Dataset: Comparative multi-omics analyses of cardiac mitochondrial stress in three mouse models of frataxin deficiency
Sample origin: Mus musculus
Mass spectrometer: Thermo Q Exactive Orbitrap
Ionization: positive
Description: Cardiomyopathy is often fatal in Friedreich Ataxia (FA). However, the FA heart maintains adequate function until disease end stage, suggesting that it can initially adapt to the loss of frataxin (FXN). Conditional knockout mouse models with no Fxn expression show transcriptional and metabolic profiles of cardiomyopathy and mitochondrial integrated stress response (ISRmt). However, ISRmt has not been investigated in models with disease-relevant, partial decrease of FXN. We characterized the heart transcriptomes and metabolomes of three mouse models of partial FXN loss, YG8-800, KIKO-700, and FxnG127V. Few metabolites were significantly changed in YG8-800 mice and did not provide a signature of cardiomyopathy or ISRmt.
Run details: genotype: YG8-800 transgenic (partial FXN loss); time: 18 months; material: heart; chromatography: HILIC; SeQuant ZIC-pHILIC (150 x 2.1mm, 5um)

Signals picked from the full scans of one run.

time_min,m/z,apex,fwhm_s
15.98,174.087,2.3e4,36
16.00,598.067,1.1e5,13
16.00,128.082,4.4e4,185
16.00,603.023,3.8e4,13
16.00,422.035,2.7e4,13
16.02,523.997,5.8e4,50
16.02,405.009,4.0e4,16
16.07,313.933,2.4e4,80
16.14,377.925,2.6e4,140
16.16,189.134,3.0e5,18
16.16,88.050,3.1e4,264
16.25,370.981,2.7e4,86
16.25,193.002,2.4e4,239
16.25,355.944,2.3e4,86
16.32,126.022,2.2e5,5
16.32,133.074,1.4e5,5
16.32,148.060,1.2e5,20
16.32,148.004,4.3e4,7
16.32,169.986,3.6e4,7
16.32,281.967,3.5e4,79
16.32,331.944,3.4e4,86
16.32,456.857,2.3e4,77
16.34,299.978,2.6e4,136
16.36,432.887,3.6e4,117
16.36,92.070,3.1e4,265
16.38,166.052,2.5e4,75
16.41,346.981,5.0e4,136
16.45,293.988,6.2e4,148
16.47,160.133,2.6e5,5
16.47,204.123,2.3e5,5
16.47,229.154,1.5e5,5
16.47,104.107,9.4e4,5
16.47,184.073,3.4e4,17
16.47,146.117,2.6e4,24
16.52,260.171,3.4e4,21
16.56,275.978,8.6e4,149
16.58,116.082,2.8e4,54
16.58,123.091,2.2e4,222
16.65,261.120,6.7e4,87
16.72,220.925,4.8e4,154
16.74,375.937,4.9e4,126
16.74,262.906,4.0e4,149
16.76,142.948,2.1e5,157
16.79,274.994,2.3e4,144
16.81,454.868,6.5e4,122
16.85,90.091,1.2e5,287
16.87,110.060,4.9e4,281
16.87,153.066,3.7e4,11
16.94,183.974,6.9e4,152
16.99,134.071,4.7e4,251
17.03,242.907,2.6e4,122
17.05,169.097,3.0e4,138
17.08,154.061,2.4e4,102
17.10,133.080,1.3e5,5
17.10,168.123,5.7e4,337
17.10,109.076,4.4e4,266
17.10,136.075,3.6e4,433
17.10,133.074,3.3e4,4
17.14,140.070,2.4e4,11
17.23,239.128,3.0e4,402
17.30,153.066,3.6e4,12
17.30,140.070,2.4e4,12
17.32,405.199,5.5e4,92
17.34,393.297,8.6e4,101
17.39,149.060,6.3e4,346
17.39,211.096,4.7e4,331
17.41,186.912,3.9e4,75
17.46,140.070,2.5e4,8
17.48,316.080,3.2e4,91
17.50,164.930,2.3e5,93
17.50,204.922,4.0e4,77
17.50,107.967,2.7e4,91
17.52,210.956,3.4e4,65
17.52,226.988,3.1e4,69
17.52,316.954,2.8e4,85
17.55,351.937,8.2e4,126
17.57,88.112,3.6e4,271
17.64,233.078,2.7e4,87
17.66,416.913,2.7e4,83
17.70,135.055,2.6e4,251
17.73,146.165,4.2e4,79
17.73,144.592,2.9e4,16
17.73,250.949,2.8e4,59
17.75,105.042,2.5e5,87
17.75,88.076,1.3e5,287
17.75,96.044,9.3e4,278
17.75,146.019,3.7e4,71
17.75,536.861,3.3e4,87
17.75,166.052,2.2e4,39
17.77,168.946,1.1e5,69
17.77,418.892,5.0e4,86
17.77,187.037,3.6e4,163
17.77,226.904,3.0e4,67
17.79,234.917,5.4e4,61
17.82,298.944,1.4e5,124
17.82,339.970,6.5e4,109
17.82,338.936,4.5e4,75
17.82,476.851,3.9e4,93
17.82,182.982,3.2e4,58
17.84,240.011,6.7e4,137
